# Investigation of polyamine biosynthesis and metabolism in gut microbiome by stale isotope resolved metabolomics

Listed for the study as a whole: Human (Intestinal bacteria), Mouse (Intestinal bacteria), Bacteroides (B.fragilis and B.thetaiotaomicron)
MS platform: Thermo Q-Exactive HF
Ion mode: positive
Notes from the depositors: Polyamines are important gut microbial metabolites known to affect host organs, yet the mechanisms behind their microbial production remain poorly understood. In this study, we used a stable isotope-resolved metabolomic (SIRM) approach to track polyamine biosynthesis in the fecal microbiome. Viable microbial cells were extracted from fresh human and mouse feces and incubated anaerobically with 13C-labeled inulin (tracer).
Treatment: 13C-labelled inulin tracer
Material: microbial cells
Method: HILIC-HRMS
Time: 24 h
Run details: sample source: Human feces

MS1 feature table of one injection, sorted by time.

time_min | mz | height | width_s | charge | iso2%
0.58 | 128.082 | 6.2e5 | 2 | - | -
0.58 | 146.092 | 4.2e5 | 2 | - | -
0.58 | 59.061 | 4.1e5 | 3 | - | -
0.58 | 127.098 | 3.2e5 | 2 | - | -
0.58 | 324.217 | 3.1e5 | 4 | 1 | -
0.58 | 130.097 | 2.2e5 | 2 | - | -
0.58 | 137.060 | 2.1e5 | 2 | - | -
0.59 | 73.065 | 1.8e6 | 2 | - | -
0.59 | 118.123 | 1.7e6 | 4 | - | -
0.59 | 371.101 | 9.3e5 | 2 | 1 | 12
0.59 | 139.112 | 8.9e5 | 12 | - | -
0.59 | 75.100 | 7.1e5 | 2 | - | -
0.59 | 145.122 | 4.4e5 | 15 | - | -
0.59 | 90.092 | 3.9e5 | 8 | - | -
0.59 | 168.069 | 3.1e5 | 2 | - | -
0.59 | 130.050 | 2.6e5 | 3 | - | -
0.59 | 113.108 | 2.5e5 | 25 | - | -
0.59 | 149.045 | 2.2e5 | 2 | - | -
0.59 | 388.127 | 2.1e5 | 4 | 1 | -
0.59 | 137.132 | 2.0e5 | 2 | - | -
0.60 | 101.060 | 7.1e5 | 5 | - | -
0.60 | 102.125 | 3.9e5 | 4 | - | -
0.60 | 103.075 | 2.8e5 | 2 | - | -
0.60 | 59.050 | 2.7e5 | 2 | - | -
0.60 | 117.091 | 2.1e5 | 21 | - | -
0.60 | 121.086 | 2.0e5 | 3 | - | -
0.61 | 128.953 | 5.7e5 | 2 | - | -
0.61 | 158.165 | 1.6e6 | 5 | 1 | -
0.61 | 160.172 | 1.4e6 | 5 | 1 | 8
0.61 | 160.901 | 2.5e5 | 18 | - | -
0.62 | 74.061 | 2.7e6 | 3 | - | -
0.62 | 80.050 | 2.3e6 | 2 | - | -
0.62 | 78.956 | 4.2e5 | 8 | - | -
0.62 | 79.022 | 3.4e5 | 4 | - | -
0.62 | 62.983 | 2.6e5 | 3 | - | -
0.64 | 128.954 | 7.1e5 | 2 | - | -
0.65 | 73.065 | 1.7e6 | 6 | - | -
0.65 | 133.086 | 1.3e6 | 7 | - | -
0.66 | 118.123 | 1.6e6 | 3 | - | -
0.68 | 88.076 | 6.3e5 | 7 | 1 | -
0.68 | 89.108 | 4.3e5 | 10 | - | -
0.68 | 62.983 | 3.4e5 | 5 | - | -
0.68 | 103.125 | 2.8e5 | 9 | - | -
0.68 | 116.071 | 2.2e5 | 43 | - | -
0.69 | 136.021 | 1.7e6 | 8 | - | -
0.69 | 128.954 | 1.0e6 | 6 | - | -
0.69 | 149.977 | 4.1e5 | 8 | - | -
0.69 | 146.165 | 2.5e5 | 20 | - | -
0.70 | 60.045 | 3.0e5 | 6 | - | -
0.72 | 73.065 | 1.4e6 | 2 | - | -
0.72 | 136.021 | 1.3e6 | 2 | - | -
0.75 | 73.066 | 2.1e6 | 1 | 1 | -
0.75 | 88.076 | 7.4e5 | 6 | - | -
0.75 | 101.060 | 6.1e5 | 7 | - | -
0.75 | 79.022 | 5.3e5 | 8 | - | -
0.75 | 78.956 | 5.2e5 | 7 | - | -
0.75 | 72.082 | 4.9e5 | 37 | - | -
0.75 | 60.045 | 3.6e5 | 6 | - | -
0.75 | 62.983 | 3.3e5 | 10 | - | -
0.75 | 99.081 | 2.1e5 | 28 | - | -
0.75 | 118.086 | 2.3e5 | 19 | - | -
0.81 | 103.125 | 3.0e5 | 7 | 1 | -
0.85 | 275.258 | 2.7e6 | 60 | 1 | -
0.85 | 136.022 | 2.1e6 | 7 | - | -
0.85 | 118.123 | 1.7e6 | 11 | - | -
0.85 | 261.242 | 1.5e6 | 60 | 1 | -
0.85 | 205.086 | 1.2e6 | 64 | - | -
0.85 | 128.954 | 1.1e6 | 11 | - | -
0.85 | 139.112 | 8.8e5 | 8 | 1 | -
0.85 | 278.269 | 8.1e5 | 63 | 1 | -
0.85 | 144.927 | 7.9e5 | 25 | - | -
0.85 | 236.113 | 6.6e5 | 61 | - | -
0.85 | 149.977 | 5.0e5 | 57 | 1 | 32
0.85 | 308.279 | 4.8e5 | 51 | - | -
0.85 | 145.122 | 3.5e5 | 7 | - | -
0.85 | 336.310 | 2.7e5 | 59 | 1 | -
0.85 | 322.295 | 2.4e5 | 61 | - | -
0.85 | 135.102 | 2.2e5 | 71 | - | -
0.85 | 308.243 | 2.2e5 | 67 | 1 | -
0.85 | 144.065 | 2.1e5 | 30 | - | -
0.87 | 73.066 | 1.8e6 | 8 | - | -
0.87 | 133.086 | 1.2e6 | 3 | - | -
0.87 | 101.060 | 5.8e5 | 10 | - | -
0.87 | 88.113 | 5.0e5 | 32 | - | -
0.87 | 89.108 | 3.7e5 | 9 | - | -
0.87 | 103.125 | 2.8e5 | 2 | - | -
0.90 | 74.061 | 2.1e6 | 3 | - | -
0.90 | 136.021 | 1.4e6 | 4 | - | -
0.95 | 73.066 | 1.2e6 | 4 | - | -
0.95 | 128.954 | 9.0e5 | 12 | - | -
0.95 | 136.021 | 1.4e6 | 3 | - | -
0.98 | 118.123 | 1.5e6 | 5 | - | -
0.98 | 136.021 | 1.3e6 | 1 | - | -
0.98 | 139.112 | 5.6e5 | 5 | - | -
0.99 | 104.071 | 3.9e5 | 28 | - | -
1.00 | 102.155 | 2.1e5 | 4 | - | -
1.05 | 136.021 | 1.3e6 | 4 | - | -
1.05 | 74.097 | 2.7e6 | 2 | - | -
1.05 | 74.061 | 2.7e6 | 2 | - | -
1.05 | 133.086 | 7.7e5 | 2 | - | -
1.05 | 139.112 | 4.8e5 | 2 | - | -
1.05 | 101.060 | 3.4e5 | 2 | - | -
1.07 | 73.066 | 1.1e6 | 4 | - | -
1.09 | 80.050 | 2.6e6 | 2 | - | -
1.09 | 118.123 | 1.9e6 | 12 | 1 | -
1.09 | 136.022 | 1.9e6 | 12 | 1 | -
1.09 | 171.149 | 1.9e6 | 69 | - | -
1.09 | 139.112 | 6.8e5 | 3 | - | -
1.09 | 88.076 | 4.7e5 | 2 | - | -
1.09 | 60.045 | 4.4e5 | 7 | - | -
1.09 | 101.060 | 3.8e5 | 3 | - | -
1.09 | 89.108 | 3.3e5 | 18 | - | -
1.09 | 146.165 | 2.5e5 | 39 | - | -
1.12 | 73.066 | 1.8e6 | 4 | - | -
1.12 | 133.086 | 1.3e6 | 5 | - | -
1.12 | 88.076 | 7.0e5 | 1 | - | -
1.12 | 139.112 | 5.9e5 | 3 | - | -
1.12 | 103.125 | 2.8e5 | 8 | - | -
1.14 | 296.258 | 2.2e5 | 63 | - | -
1.19 | 102.092 | 4.4e5 | 3 | - | -
1.20 | 73.066 | 1.2e6 | 3 | - | -
1.20 | 145.122 | 3.0e5 | 18 | - | -
1.20 | 128.954 | 8.3e5 | 16 | - | -
1.20 | 139.112 | 7.6e5 | 17 | - | -
1.20 | 150.027 | 4.3e5 | 58 | - | -
1.24 | 74.097 | 2.5e6 | 5 | - | -
1.24 | 118.123 | 1.6e6 | 4 | - | -
1.24 | 133.086 | 8.8e5 | 5 | - | -
1.24 | 60.045 | 5.3e5 | 9 | - | -
1.24 | 102.092 | 5.2e5 | 5 | - | -
1.24 | 73.065 | 1.2e6 | 5 | - | -
1.26 | 136.021 | 1.7e6 | 4 | - | -
1.26 | 60.045 | 3.6e5 | 2 | - | -
1.27 | 133.086 | 6.8e5 | 2 | - | -
1.28 | 118.123 | 1.4e6 | 2 | - | -
1.30 | 73.065 | 8.8e5 | 2 | - | -
1.33 | 136.021 | 1.6e6 | 1 | - | -
1.33 | 148.172 | 2.5e5 | 48 | - | -
1.34 | 118.123 | 2.1e6 | 11 | - | -
1.34 | 133.086 | 1.3e6 | 1 | 1 | -
1.34 | 171.113 | 7.9e5 | 63 | 1 | 5
1.34 | 88.076 | 7.4e5 | 4 | - | -
1.34 | 60.045 | 6.7e5 | 4 | - | -
1.34 | 292.284 | 6.4e5 | 61 | - | -
1.34 | 104.071 | 5.8e5 | 12 | 1 | -
1.34 | 101.060 | 5.4e5 | 5 | - | -
1.34 | 193.143 | 4.8e5 | 61 | - | -
1.34 | 79.022 | 4.7e5 | 6 | - | -
1.34 | 214.090 | 4.6e5 | 68 | - | -
1.34 | 163.133 | 3.3e5 | 60 | - | -
1.34 | 145.122 | 3.3e5 | 19 | - | -
1.34 | 116.017 | 3.0e5 | 63 | - | -
1.34 | 89.108 | 2.9e5 | 9 | - | -
1.34 | 111.056 | 2.1e5 | 23 | - | -
1.37 | 73.065 | 2.0e6 | 7 | - | -
1.37 | 60.045 | 4.8e5 | 7 | - | -
1.37 | 89.108 | 2.8e5 | 5 | - | -
1.37 | 103.125 | 2.7e5 | 13 | - | -
1.43 | 136.021 | 1.5e6 | 3 | - | -
1.46 | 74.097 | 1.7e6 | 2 | - | -
1.47 | 136.021 | 1.6e6 | 5 | - | -
1.47 | 148.172 | 2.2e5 | 11 | - | -
1.49 | 74.097 | 2.3e6 | 1 | - | -
1.49 | 133.086 | 1.0e6 | 6 | - | -
1.49 | 88.076 | 5.2e5 | 6 | - | -
1.49 | 60.045 | 4.9e5 | 9 | - | -
1.49 | 88.113 | 4.9e5 | 13 | 1 | -
1.49 | 104.071 | 4.5e5 | 4 | - | -
1.49 | 103.125 | 2.7e5 | 2 | 1 | -
1.51 | 118.123 | 1.7e6 | 1 | - | -
1.52 | 239.139 | 3.1e5 | 43 | - | -
1.52 | 103.125 | 2.8e5 | 8 | - | -
1.52 | 213.098 | 2.3e5 | 59 | - | -
1.53 | 74.061 | 2.7e6 | 2 | - | -
1.53 | 74.097 | 2.0e6 | 13 | - | -
1.53 | 118.123 | 1.5e6 | 5 | - | -
1.54 | 102.132 | 4.3e5 | 8 | - | -
1.56 | 234.077 | 2.3e5 | 32 | 1 | -
1.63 | 344.423 | 2.7e5 | 6 | - | -
1.67 | 317.196 | 2.6e5 | 8 | 2 | -
1.68 | 288.688 | 6.5e5 | 4 | 2 | -
1.68 | 359.733 | 6.1e5 | 7 | - | -
1.68 | 387.991 | 4.3e5 | 3 | 2 | -
1.68 | 412.306 | 3.8e5 | 7 | 2 | -
1.68 | 430.278 | 3.2e5 | 8 | 2 | -
1.68 | 288.939 | 3.0e5 | 7 | - | -
1.68 | 324.420 | 2.6e5 | 3 | - | -
1.68 | 324.621 | 2.6e5 | 5 | - | -
1.68 | 370.489 | 2.6e5 | 3 | 2 | -
1.68 | 338.203 | 2.6e5 | 4 | - | -
1.68 | 426.321 | 2.5e5 | 5 | 2 | -
1.68 | 344.624 | 2.5e5 | 6 | - | -
1.68 | 401.059 | 2.1e5 | 5 | - | -
1.68 | 344.825 | 2.1e5 | 5 | - | -
1.68 | 540.426 | 2.3e6 | 13 | 1 | 7
1.68 | 568.457 | 1.4e6 | 6 | 1 | 9
1.68 | 384.582 | 1.3e6 | 8 | 3 | -
1.68 | 290.189 | 1.3e6 | 8 | 3 | -
1.68 | 576.498 | 1.2e6 | 13 | 1 | -
1.68 | 441.788 | 1.2e6 | 10 | 2 | -
